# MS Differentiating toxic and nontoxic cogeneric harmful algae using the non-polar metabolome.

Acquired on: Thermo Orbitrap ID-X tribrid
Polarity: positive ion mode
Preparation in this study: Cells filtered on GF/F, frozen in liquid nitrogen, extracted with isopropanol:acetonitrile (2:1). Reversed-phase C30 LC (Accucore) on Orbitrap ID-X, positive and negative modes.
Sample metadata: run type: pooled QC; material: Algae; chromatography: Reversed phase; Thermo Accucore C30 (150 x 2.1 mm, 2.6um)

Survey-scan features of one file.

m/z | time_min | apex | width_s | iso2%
916.796 | 8.53 | 1.2e6 | 5 | -
930.849 | 8.53 | 1.1e6 | 3 | -
1036.869 | 8.53 | 8.4e5 | 4 | -
970.879 | 8.53 | 6.7e5 | 3 | -
1731.537 | 8.54 | 1.3e6 | 4 | 59
1710.478 | 8.54 | 1.0e6 | 3 | 87
886.786 | 8.54 | 7.4e5 | 3 | -
1219.967 | 8.54 | 5.8e5 | 11 | -
902.817 | 8.55 | 3.0e6 | 4 | -
1116.917 | 8.55 | 2.3e6 | 10 | -
968.864 | 8.55 | 1.2e6 | 5 | -
1213.010 | 8.55 | 6.4e5 | 4 | -
575.503 | 8.55 | 5.6e5 | 3 | -
1092.916 | 8.56 | 2.4e6 | 7 | 29
1076.864 | 8.57 | 6.4e5 | 3 | -
982.880 | 8.57 | 6.2e5 | 6 | -
1143.936 | 8.58 | 3.4e6 | 8 | 12
1147.888 | 8.58 | 1.1e6 | 6 | -
903.741 | 8.58 | 9.1e5 | 4 | -
1097.872 | 8.58 | 6.2e5 | 4 | 32
1269.983 | 8.58 | 5.8e5 | 9 | -
922.786 | 8.59 | 2.8e6 | 2 | -
896.770 | 8.59 | 1.5e6 | 2 | -
894.754 | 8.59 | 1.3e6 | 3 | -
868.739 | 8.59 | 1.3e6 | 5 | -
846.755 | 8.59 | 8.9e5 | 3 | -
794.724 | 8.59 | 8.7e5 | 6 | -
872.771 | 8.59 | 8.2e5 | 2 | -
918.755 | 8.59 | 7.0e5 | 3 | -
1171.966 | 8.59 | 6.2e5 | 4 | -
728.659 | 8.59 | 5.6e5 | 4 | -
1142.932 | 8.61 | 4.0e6 | 7 | -
1159.866 | 8.61 | 2.7e6 | 4 | 40
1117.920 | 8.61 | 1.6e6 | 10 | -
1182.942 | 8.61 | 8.6e5 | 4 | 42
1212.989 | 8.61 | 8.2e5 | 4 | -
1121.872 | 8.61 | 5.4e5 | 7 | -
1133.851 | 8.62 | 1.7e6 | 3 | 52
1224.989 | 8.62 | 1.3e6 | 4 | 44
1239.005 | 8.62 | 1.1e6 | 3 | 37
1198.974 | 8.62 | 9.7e5 | 4 | 52
976.833 | 8.63 | 2.4e6 | 3 | -
830.760 | 8.63 | 1.6e6 | 4 | 15
971.883 | 8.64 | 5.6e5 | 6 | -
905.757 | 8.64 | 5.5e5 | 6 | -
915.778 | 8.64 | 6.2e5 | 6 | 29
1707.529 | 8.64 | 5.5e5 | 4 | -
889.762 | 8.65 | 6.4e5 | 6 | -
955.772 | 8.66 | 3.1e6 | 6 | 26
1034.911 | 8.66 | 2.6e6 | 6 | 30
946.871 | 8.66 | 2.5e6 | 4 | -
862.786 | 8.66 | 1.8e6 | 7 | -
954.885 | 8.66 | 1.6e6 | 4 | 29
903.821 | 8.66 | 1.5e6 | 6 | -
980.900 | 8.66 | 1.4e6 | 5 | 22
1078.895 | 8.66 | 1.2e6 | 5 | 36
1807.569 | 8.66 | 7.8e5 | 4 | 97
994.916 | 8.66 | 7.7e5 | 6 | -
970.880 | 8.66 | 7.5e5 | 6 | -
890.765 | 8.66 | 6.3e5 | 4 | -
1755.538 | 8.66 | 6.2e5 | 4 | 89
1020.895 | 8.67 | 3.6e6 | 5 | 30
1781.553 | 8.67 | 2.0e6 | 4 | 96
978.848 | 8.67 | 1.7e6 | 5 | -
960.886 | 8.67 | 1.5e6 | 6 | -
945.731 | 8.67 | 8.5e5 | 4 | -
980.864 | 8.67 | 7.5e5 | 4 | -
1731.538 | 8.67 | 6.7e5 | 4 | 102
836.770 | 8.68 | 2.8e6 | 4 | 22
1831.569 | 8.68 | 2.1e6 | 3 | 85
1857.585 | 8.68 | 1.3e6 | 3 | 87
968.901 | 8.68 | 1.0e6 | 5 | 27
1786.509 | 8.68 | 7.8e5 | 4 | 85
173.448 | 8.68 | 6.0e5 | 6 | -
974.817 | 8.69 | 3.6e6 | 5 | -
1040.885 | 8.70 | 7.5e5 | 8 | -
946.734 | 8.70 | 6.2e5 | 5 | -
1066.901 | 8.70 | 5.7e5 | 4 | -
966.848 | 8.70 | 5.4e5 | 6 | -
898.786 | 8.71 | 3.8e6 | 5 | -
953.836 | 8.71 | 2.2e6 | 5 | -
952.834 | 8.71 | 1.5e6 | 3 | -
810.755 | 8.71 | 6.7e5 | 6 | -
754.729 | 8.73 | 9.4e5 | 4 | 12
1086.942 | 8.74 | 3.4e6 | 4 | 33
1072.927 | 8.75 | 4.4e6 | 4 | 32
808.776 | 8.75 | 7.5e5 | 4 | 19
1123.888 | 8.75 | 6.7e5 | 9 | -
436.342 | 8.75 | 6.2e5 | 9 | -
1118.932 | 8.75 | 2.7e6 | 14 | -
981.788 | 8.75 | 2.5e6 | 4 | 24
856.775 | 8.75 | 2.2e6 | 4 | 21
1046.911 | 8.75 | 2.1e6 | 4 | 32
1060.927 | 8.76 | 1.6e6 | 4 | 29
1026.849 | 8.77 | 9.4e5 | 5 | -
1070.932 | 8.77 | 5.5e5 | 5 | -
806.760 | 8.77 | 5.3e5 | 4 | -
1144.948 | 8.78 | 2.4e6 | 12 | -
1194.963 | 8.78 | 1.2e6 | 17 | -
1411.204 | 8.79 | 4.5e6 | 3 | 61
369.352 | 8.79 | 2.1e6 | 3 | -
1416.159 | 8.79 | 9.8e5 | 3 | 68
1042.901 | 8.79 | 9.2e5 | 7 | 18
1120.945 | 8.79 | 8.4e5 | 6 | -
719.574 | 8.79 | 7.7e5 | 3 | -
1168.948 | 8.80 | 3.4e6 | 15 | -
492.405 | 8.80 | 3.0e6 | 18 | -
1000.833 | 8.80 | 1.8e6 | 4 | -
413.266 | 8.80 | 1.1e6 | 7 | -
458.420 | 8.80 | 9.0e5 | 18 | -
1173.903 | 8.80 | 8.1e5 | 8 | 34
279.159 | 8.80 | 6.4e5 | 22 | -
860.807 | 8.80 | 6.3e5 | 3 | 14
1149.903 | 8.80 | 6.0e5 | 8 | 40
953.836 | 8.81 | 7.0e5 | 4 | -
1578.342 | 8.82 | 5.7e5 | 2 | 65
926.817 | 8.83 | 3.9e6 | 4 | 18
907.772 | 8.83 | 1.4e6 | 3 | -
1573.387 | 8.83 | 8.3e5 | 3 | 58
897.731 | 8.83 | 6.7e5 | 6 | -
972.895 | 8.84 | 3.1e6 | 4 | 30
986.911 | 8.84 | 2.0e6 | 4 | 25
906.839 | 8.84 | 1.4e6 | 6 | -
1766.539 | 8.84 | 6.3e5 | 2 | -
1740.524 | 8.85 | 4.0e6 | 3 | 59
1761.584 | 8.85 | 2.9e6 | 4 | 76
930.849 | 8.85 | 7.2e5 | 5 | -
970.880 | 8.85 | 7.0e5 | 4 | -
932.864 | 8.86 | 2.8e6 | 6 | -
917.828 | 8.86 | 1.0e6 | 4 | -
949.744 | 8.86 | 7.0e5 | 8 | -
1267.079 | 8.86 | 6.7e5 | 4 | -
173.448 | 8.87 | 1.2e6 | 6 | -
918.849 | 8.87 | 1.2e6 | 7 | -
930.832 | 8.87 | 6.2e5 | 4 | -
551.503 | 8.87 | 1.9e6 | 4 | -
1716.548 | 8.87 | 1.1e6 | 3 | -
1714.509 | 8.88 | 4.6e6 | 6 | 69
577.519 | 8.88 | 4.6e6 | 5 | 6
832.776 | 8.88 | 2.6e6 | 5 | 27
908.806 | 8.88 | 2.1e6 | 5 | -
173.449 | 8.88 | 1.6e6 | 6 | -
603.535 | 8.88 | 1.4e6 | 5 | -
892.832 | 8.88 | 1.2e6 | 6 | -
1242.066 | 8.88 | 9.8e5 | 5 | -
1741.559 | 8.88 | 9.2e5 | 4 | 105
952.869 | 8.88 | 7.3e5 | 5 | -
918.832 | 8.88 | 6.8e5 | 5 | -
890.817 | 8.88 | 5.5e5 | 6 | -
906.849 | 8.89 | 2.4e6 | 6 | -
891.812 | 8.89 | 9.1e5 | 4 | -
1666.532 | 8.89 | 6.3e5 | 3 | -
1688.493 | 8.90 | 4.1e6 | 4 | 59
1657.523 | 8.90 | 3.7e6 | 4 | 60
552.507 | 8.90 | 8.0e5 | 4 | -
1717.550 | 8.90 | 7.9e5 | 4 | -
1241.063 | 8.90 | 6.6e5 | 7 | -
1718.522 | 8.90 | 5.9e5 | 6 | -
886.822 | 8.91 | 3.3e6 | 5 | 23
879.821 | 8.91 | 2.6e6 | 3 | -
962.853 | 8.92 | 1.1e6 | 4 | -
1662.479 | 8.92 | 7.7e5 | 3 | -
894.848 | 8.93 | 4.1e6 | 5 | 19
908.864 | 8.93 | 2.6e6 | 4 | 23
923.729 | 8.93 | 7.3e5 | 6 | -
1096.944 | 8.93 | 7.3e5 | 9 | -
977.836 | 8.93 | 7.1e5 | 3 | -
1006.916 | 8.93 | 7.1e5 | 4 | -
910.822 | 8.94 | 1.1e6 | 3 | -
778.765 | 8.94 | 7.3e5 | 8 | -
1020.932 | 8.94 | 5.6e5 | 3 | -
1120.948 | 8.95 | 4.0e6 | 7 | 32
1002.848 | 8.95 | 1.8e6 | 6 | 27
829.726 | 8.95 | 1.5e6 | 6 | 28
1026.848 | 8.95 | 1.2e6 | 4 | 30
1311.172 | 8.95 | 6.9e5 | 3 | 58
1503.314 | 8.95 | 5.5e5 | 2 | -
953.836 | 8.96 | 7.7e5 | 4 | -
279.159 | 8.96 | 7.1e5 | 4 | -
664.603 | 8.96 | 5.9e5 | 4 | -
1125.903 | 8.97 | 1.3e6 | 5 | 31
1191.026 | 8.97 | 5.9e5 | 5 | -
926.817 | 8.98 | 4.1e6 | 4 | 24
978.864 | 8.98 | 1.2e6 | 4 | 27
1068.917 | 8.98 | 9.2e5 | 14 | -
1175.919 | 8.98 | 1.4e6 | 6 | 42
1241.042 | 8.98 | 6.5e5 | 7 | 49
804.781 | 8.99 | 1.4e6 | 4 | 22
874.859 | 8.99 | 8.9e5 | 5 | -
888.874 | 9.00 | 5.8e5 | 5 | 24
742.650 | 9.01 | 6.1e5 | 5 | 21
1161.882 | 9.03 | 7.9e5 | 4 | 46
884.807 | 9.04 | 6.9e5 | 4 | -
822.755 | 9.05 | 1.8e6 | 2 | -
922.786 | 9.05 | 1.7e6 | 2 | -
848.771 | 9.05 | 1.7e6 | 2 | -
896.770 | 9.05 | 6.9e5 | 2 | -
868.739 | 9.05 | 6.3e5 | 3 | -
894.755 | 9.05 | 5.8e5 | 3 | -
846.755 | 9.05 | 5.7e5 | 4 | -
1094.932 | 9.06 | 2.1e6 | 12 | -
1201.934 | 9.06 | 9.3e5 | 12 | 36
1099.888 | 9.06 | 7.7e5 | 10 | -
1146.964 | 9.07 | 2.3e6 | 11 | 35
1151.919 | 9.07 | 7.6e5 | 11 | -
1028.864 | 9.08 | 2.3e6 | 4 | 31
983.804 | 9.08 | 2.1e6 | 5 | 23
928.833 | 9.08 | 2.0e6 | 5 | 10
1062.942 | 9.08 | 1.1e6 | 5 | 29
1196.979 | 9.09 | 3.5e6 | 13 | 40
912.838 | 9.09 | 2.7e6 | 4 | 22
864.802 | 9.09 | 1.3e6 | 4 | 18
907.772 | 9.10 | 3.2e6 | 5 | 21
1048.927 | 9.10 | 1.4e6 | 5 | 23
972.895 | 9.10 | 3.1e6 | 5 | 23
986.911 | 9.10 | 2.3e6 | 5 | 28
930.849 | 9.10 | 1.0e6 | 4 | -
973.762 | 9.10 | 5.6e5 | 3 | 19
436.342 | 9.10 | 5.5e5 | 34 | -
1036.927 | 9.11 | 3.4e6 | 4 | 26
1225.003 | 9.11 | 6.9e5 | 17 | -
808.776 | 9.12 | 2.3e6 | 4 | 12
1071.936 | 9.12 | 8.6e5 | 9 | -
1158.957 | 9.12 | 8.4e5 | 3 | 38
981.868 | 9.12 | 7.9e5 | 4 | -
926.817 | 9.14 | 8.9e5 | 5 | 15
866.854 | 9.14 | 8.1e5 | 4 | 18
782.760 | 9.15 | 4.4e6 | 4 | 14
862.822 | 9.15 | 2.1e6 | 4 | 15
1172.979 | 9.15 | 1.9e6 | 10 | -
1222.995 | 9.15 | 1.7e6 | 14 | -
787.715 | 9.15 | 1.1e6 | 4 | 18
852.838 | 9.15 | 8.3e5 | 4 | 21
1177.934 | 9.15 | 5.6e5 | 9 | 36
932.901 | 9.15 | 5.4e5 | 4 | 23
1096.948 | 9.16 | 2.7e6 | 8 | -
836.807 | 9.16 | 1.9e6 | 4 | 19
1030.880 | 9.16 | 1.1e6 | 5 | 29
906.885 | 9.16 | 6.2e5 | 4 | 19
1148.979 | 9.17 | 2.8e6 | 5 | 30
1070.932 | 9.17 | 1.1e6 | 8 | -
1101.903 | 9.17 | 9.0e5 | 8 | -
1153.934 | 9.17 | 8.3e5 | 5 | 38
1167.026 | 9.17 | 5.3e5 | 8 | -
1009.820 | 9.18 | 1.0e6 | 4 | 23
834.791 | 9.20 | 2.0e6 | 5 | -
1054.880 | 9.21 | 3.6e6 | 4 | 32
413.266 | 9.21 | 1.6e6 | 18 | 4
888.838 | 9.21 | 1.2e6 | 4 | 18
301.141 | 9.21 | 6.1e5 | 9 | -
1495.297 | 9.23 | 2.9e6 | 3 | 62
1500.253 | 9.23 | 6.4e5 | 3 | 70
954.849 | 9.25 | 1.2e6 | 4 | 21
988.927 | 9.26 | 1.5e6 | 4 | 20
909.788 | 9.26 | 1.5e6 | 3 | 26
932.864 | 9.26 | 6.2e5 | 4 | -
1622.405 | 9.26 | 6.0e5 | 3 | 61
974.911 | 9.27 | 2.1e6 | 5 | 22
1617.450 | 9.27 | 1.3e6 | 3 | 77
928.833 | 9.28 | 2.6e6 | 4 | 21
1765.617 | 9.28 | 9.6e5 | 3 | 87
899.746 | 9.28 | 7.8e5 | 4 | -
1744.556 | 9.29 | 1.8e6 | 4 | 67
934.880 | 9.29 | 1.3e6 | 4 | -
910.822 | 9.29 | 9.9e5 | 4 | 32
1175.998 | 9.29 | 8.3e5 | 12 | -
920.864 | 9.29 | 7.9e5 | 4 | -
951.760 | 9.29 | 6.8e5 | 4 | -
808.776 | 9.29 | 6.0e5 | 4 | 21
1269.094 | 9.29 | 5.8e5 | 4 | 27
922.880 | 9.30 | 2.0e6 | 5 | 26
1713.585 | 9.31 | 1.2e6 | 3 | 79
579.535 | 9.31 | 5.7e5 | 4 | -
1030.880 | 9.32 | 3.6e6 | 4 | 24
1080.895 | 9.32 | 2.2e6 | 4 | 35
1032.911 | 9.32 | 1.6e6 | 4 | -
936.896 | 9.32 | 1.3e6 | 4 | 25
857.757 | 9.32 | 1.3e6 | 4 | 21
1174.995 | 9.33 | 1.1e6 | 11 | -
1048.948 | 9.33 | 2.6e6 | 4 | 23
1074.963 | 9.33 | 1.6e6 | 9 | -
806.796 | 9.33 | 1.2e6 | 4 | -
1090.989 | 9.33 | 6.3e5 | 4 | 25
794.681 | 9.34 | 3.0e6 | 3 | 18
1076.972 | 9.34 | 1.2e6 | 4 | 26
1395.265 | 9.34 | 8.0e5 | 3 | 49
962.854 | 9.34 | 7.8e5 | 4 | 28
1053.903 | 9.34 | 6.6e5 | 4 | 27
876.875 | 9.34 | 6.4e5 | 4 | -
1148.979 | 9.35 | 2.4e6 | 10 | -
1127.919 | 9.35 | 1.2e6 | 13 | 25
706.650 | 9.35 | 6.5e5 | 4 | 11
1207.057 | 9.35 | 5.8e5 | 6 | -
1184.958 | 9.37 | 2.8e6 | 3 | 42
1193.042 | 9.37 | 6.2e5 | 15 | -
1100.979 | 9.39 | 3.2e6 | 4 | 29
1105.934 | 9.39 | 6.9e5 | 4 | 30
1006.880 | 9.41 | 4.5e6 | 4 | 28
940.869 | 9.41 | 2.3e6 | 4 | 26
1075.967 | 9.41 | 1.2e6 | 9 | 12
1072.948 | 9.42 | 1.7e6 | 3 | -
1098.964 | 9.42 | 1.4e6 | 7 | -
1203.026 | 9.42 | 1.3e6 | 4 | 34
1129.934 | 9.42 | 1.3e6 | 4 | 27
1195.057 | 9.42 | 9.5e5 | 4 | 35
935.804 | 9.42 | 8.6e5 | 4 | -
1209.073 | 9.42 | 8.4e5 | 4 | 23
841.762 | 9.42 | 8.0e5 | 4 | 19
954.849 | 9.43 | 2.5e6 | 8 | 22
960.932 | 9.43 | 1.2e6 | 3 | 17
985.820 | 9.43 | 1.1e6 | 3 | 24
906.885 | 9.43 | 1.1e6 | 4 | 18
1050.942 | 9.43 | 1.1e6 | 3 | 35
1000.927 | 9.43 | 1.0e6 | 3 | -
920.901 | 9.43 | 9.0e5 | 3 | 25
1064.958 | 9.43 | 8.5e5 | 4 | 38
1014.942 | 9.43 | 8.4e5 | 4 | -
1181.966 | 9.43 | 8.1e5 | 5 | -
1180.021 | 9.43 | 5.4e5 | 4 | -
864.838 | 9.44 | 3.9e6 | 3 | 19
880.870 | 9.44 | 1.1e6 | 3 | 19
894.885 | 9.44 | 1.0e6 | 3 | 20
974.948 | 9.44 | 7.3e5 | 3 | 31
934.916 | 9.44 | 6.6e5 | 4 | 21
815.747 | 9.44 | 1.1e6 | 3 | 10
948.932 | 9.44 | 6.8e5 | 3 | -
1303.058 | 9.45 | 7.5e5 | 5 | 45
1221.073 | 9.45 | 7.3e5 | 8 | 40
1155.950 | 9.46 | 1.1e6 | 8 | 36
1235.089 | 9.46 | 6.5e5 | 7 | 45
750.559 | 9.47 | 6.7e5 | 147 | -
1050.964 | 9.48 | 8.4e5 | 4 | 28
1081.935 | 9.48 | 8.0e5 | 5 | 28
1161.073 | 9.48 | 6.3e5 | 6 | 41
1002.942 | 9.49 | 6.2e5 | 7 | -
1016.958 | 9.49 | 5.3e5 | 7 | -
1102.995 | 9.50 | 4.7e6 | 4 | 30
911.804 | 9.50 | 4.0e6 | 4 | 25
1795.663 | 9.50 | 1.1e6 | 3 | 77
1147.057 | 9.50 | 8.7e5 | 4 | 33
1048.948 | 9.50 | 8.3e5 | 3 | -
1107.950 | 9.50 | 7.7e5 | 4 | 24
1034.927 | 9.50 | 6.4e5 | 3 | 39
1022.932 | 9.50 | 6.0e5 | 3 | -
806.796 | 9.51 | 2.0e6 | 3 | 17
1173.073 | 9.51 | 7.2e5 | 4 | 35
950.911 | 9.52 | 1.4e6 | 3 | 19
964.927 | 9.52 | 9.2e5 | 3 | 27
1359.265 | 9.53 | 1.2e6 | 3 | 50
1229.042 | 9.53 | 6.2e5 | 4 | 41
1421.282 | 9.53 | 6.0e5 | 3 | 62
1129.010 | 9.54 | 2.4e6 | 4 | -
982.880 | 9.54 | 2.3e6 | 7 | 27
371.316 | 9.54 | 1.6e6 | 41 | -
1205.042 | 9.54 | 1.6e6 | 4 | 49
668.634 | 9.54 | 1.1e6 | 3 | 15
1307.234 | 9.54 | 9.1e5 | 3 | 44
1969.834 | 9.54 | 5.7e5 | 2 | -
1179.026 | 9.55 | 4.3e6 | 3 | 38
369.352 | 9.55 | 1.8e6 | 4 | -
770.681 | 9.55 | 1.8e6 | 3 | 14
458.420 | 9.55 | 8.9e5 | 166 | -
338.342 | 9.55 | 7.2e5 | 144 | -
1333.250 | 9.55 | 6.9e5 | 4 | 57
1183.981 | 9.55 | 5.8e5 | 4 | 33
1293.219 | 9.56 | 3.4e6 | 3 | 41
836.728 | 9.56 | 2.9e6 | 3 | 19
1100.979 | 9.56 | 2.3e6 | 4 | -
279.159 | 9.56 | 1.4e6 | 142 | -
1267.203 | 9.56 | 1.1e6 | 3 | 49
984.896 | 9.57 | 1.3e6 | 4 | 20
1105.993 | 9.57 | 6.0e5 | 2 | -
1078.974 | 9.58 | 2.2e6 | 3 | 35
1028.958 | 9.58 | 2.1e6 | 3 | 23
1092.989 | 9.58 | 1.9e6 | 3 | 31
1042.974 | 9.58 | 1.6e6 | 3 | 23
963.835 | 9.58 | 9.4e5 | 4 | 28
1013.851 | 9.59 | 1.5e6 | 4 | 27
838.822 | 9.60 | 3.3e6 | 3 | 20
892.869 | 9.60 | 1.1e6 | 3 | 14
1175.089 | 9.62 | 1.8e6 | 4 | 34
1109.966 | 9.62 | 1.5e6 | 3 | 30
1189.104 | 9.62 | 1.2e6 | 4 | 40
1131.026 | 9.63 | 4.4e6 | 4 | 31
1076.979 | 9.63 | 1.3e6 | 4 | -
1135.981 | 9.63 | 7.4e5 | 4 | 33
1201.104 | 9.63 | 7.2e5 | 4 | 36
1215.120 | 9.63 | 5.4e5 | 4 | 36
886.838 | 9.64 | 1.1e6 | 4 | 23
1102.995 | 9.64 | 6.8e5 | 4 | -
1050.964 | 9.64 | 6.4e5 | 3 | 35
1018.974 | 9.66 | 2.6e6 | 4 | 23
939.835 | 9.66 | 2.2e6 | 3 | 21
1257.073 | 9.66 | 5.8e5 | 5 | 48
1004.958 | 9.67 | 3.5e6 | 4 | 25
978.942 | 9.67 | 1.0e6 | 4 | 27
992.958 | 9.67 | 6.7e5 | 4 | 30
1241.021 | 9.68 | 1.1e6 | 3 | 49
464.373 | 9.68 | 6.0e5 | 159 | -
1030.974 | 9.68 | 7.7e5 | 5 | 20
